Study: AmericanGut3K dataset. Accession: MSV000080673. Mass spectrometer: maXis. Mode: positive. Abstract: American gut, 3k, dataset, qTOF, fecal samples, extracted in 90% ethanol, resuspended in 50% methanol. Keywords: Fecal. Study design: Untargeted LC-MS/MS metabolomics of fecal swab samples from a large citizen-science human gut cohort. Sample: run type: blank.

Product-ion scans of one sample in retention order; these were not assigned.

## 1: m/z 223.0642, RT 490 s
<pre>
91.0554=23.1
135.1184=33.3
137.9686=20.5
149.1329=14.5
155.9727=24.8
159.9469=18.8
164.9897=23.1
177.9458=26.5
200.9682=45.3
205.1888=15.4
207.0310=34.2
208.0326=35.9
209.0025=24.8
223.0658=100.0
</pre>

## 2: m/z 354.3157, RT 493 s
<pre>
93.0373=8.9
97.0992=6.4
99.0644=8.9
114.0771=9.5
117.0708=8.9
125.1375=13.2
131.0948=19.0
135.0842=7.1
143.9673=7.7
147.0715=9.8
149.0992=16.0
182.8911=8.9
257.0045=11.4
313.2917=6.8
331.3045=100.0
332.3014=14.7
333.3041=12.9
335.2793=10.1
337.3205=7.4
349.3077=6.1
350.3157=6.8
354.3115=15.3
</pre>

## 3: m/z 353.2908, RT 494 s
<pre>
75.0245=19.6
77.0071=6.7
85.0991=8.8
91.0406=6.4
99.0606=15.3
110.9211=6.2
113.0772=6.9
118.0283=6.9
127.0928=8.4
129.0503=8.8
131.0878=12.9
147.0813=19.6
253.2867=6.4
295.2899=14.8
300.3029=6.2
311.2746=6.9
313.2935=37.0
321.7883=7.4
327.0536=7.6
331.2669=9.8
331.3040=100.0
349.3145=18.9
</pre>

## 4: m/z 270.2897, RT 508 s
<pre>
85.1001=73.4
99.0778=100.0
213.1328=53.3
225.1850=76.7
257.0735=90.0
</pre>

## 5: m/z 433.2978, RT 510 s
<pre>
98.9848=100.0
99.0787=4.3
116.9968=16.6
162.9703=7.1
164.9887=7.6
165.0952=7.3
178.9998=6.8
179.0682=4.7
180.9997=4.5
191.0634=5.6
197.0118=7.0
214.9920=9.1
230.9950=4.7
237.1626=5.6
238.0583=4.7
248.9977=5.5
267.1669=6.1
368.7172=5.6
389.1732=4.5
431.2587=8.0
431.3491=9.1
433.2975=19.6
</pre>

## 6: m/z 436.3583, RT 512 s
<pre>
80.9724=2.3
98.9604=5.0
98.9850=100.0
99.1198=4.7
100.9909=7.0
111.1120=2.4
116.9944=20.3
127.1483=4.3
151.0249=2.8
162.9806=3.5
173.0211=3.5
195.0010=5.4
198.0197=4.7
210.9892=3.3
213.0099=7.2
215.0187=4.2
216.9890=3.1
267.1684=6.2
268.1669=5.6
351.1360=2.2
433.3041=4.5
434.2925=5.3
</pre>

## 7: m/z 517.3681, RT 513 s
<pre>
101.0951=10.7
140.9587=7.1
175.1230=10.7
179.1063=7.5
190.9022=9.7
197.9671=8.4
213.0092=7.8
223.1304=9.4
237.8901=7.1
267.1752=7.1
270.9361=6.2
279.0886=7.1
326.0648=12.7
347.1791=6.5
348.1884=9.1
348.2266=7.8
381.3063=6.2
405.1790=7.8
515.2264=7.1
515.3530=100.0
517.3654=9.4
</pre>

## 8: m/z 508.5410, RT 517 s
<pre>
117.0900=100.0
184.8885=24.7
226.2193=32.9
246.1426=23.3
256.2719=60.3
327.2011=27.4
348.2021=34.2
371.1524=24.7
373.8904=27.4
379.3009=34.2
396.4203=32.9
406.0996=27.4
409.6737=31.5
411.6641=31.5
471.3781=34.2
493.3457=23.3
505.2765=35.6
505.3637=72.6
506.3508=41.1
506.4670=41.1
</pre>

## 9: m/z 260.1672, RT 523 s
<pre>
175.0659=100.0
188.0571=37.8
231.2567=66.6
</pre>

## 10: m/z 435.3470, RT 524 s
<pre>
80.9697=1.6
85.1007=2.5
98.9847=100.0
99.1173=2.5
113.1370=1.8
116.9954=14.6
140.9960=1.4
169.1934=1.9
194.9945=1.8
198.9950=4.9
213.0077=4.9
214.9897=1.9
229.0001=1.8
231.0275=1.4
247.0036=1.5
263.1108=1.9
267.0963=3.6
267.1776=8.3
281.1060=2.6
355.2378=1.5
367.2061=1.6
433.3066=12.4
</pre>

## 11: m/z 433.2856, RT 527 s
<pre>
97.1025=2.8
98.9850=100.0
113.1372=4.4
116.9959=6.5
138.0706=2.7
149.0278=2.9
155.1783=3.2
164.9897=7.7
167.0726=8.4
178.9970=3.8
190.9055=2.5
191.1058=2.7
194.9920=2.7
196.9837=2.9
198.9894=3.8
213.0080=10.3
247.0067=3.6
248.0052=3.1
267.0966=4.3
267.1744=9.0
313.2026=2.6
431.3536=16.9
</pre>

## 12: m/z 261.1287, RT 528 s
<pre>
175.0641=8.0
220.1297=6.5
231.0177=7.0
261.1319=100.0
</pre>
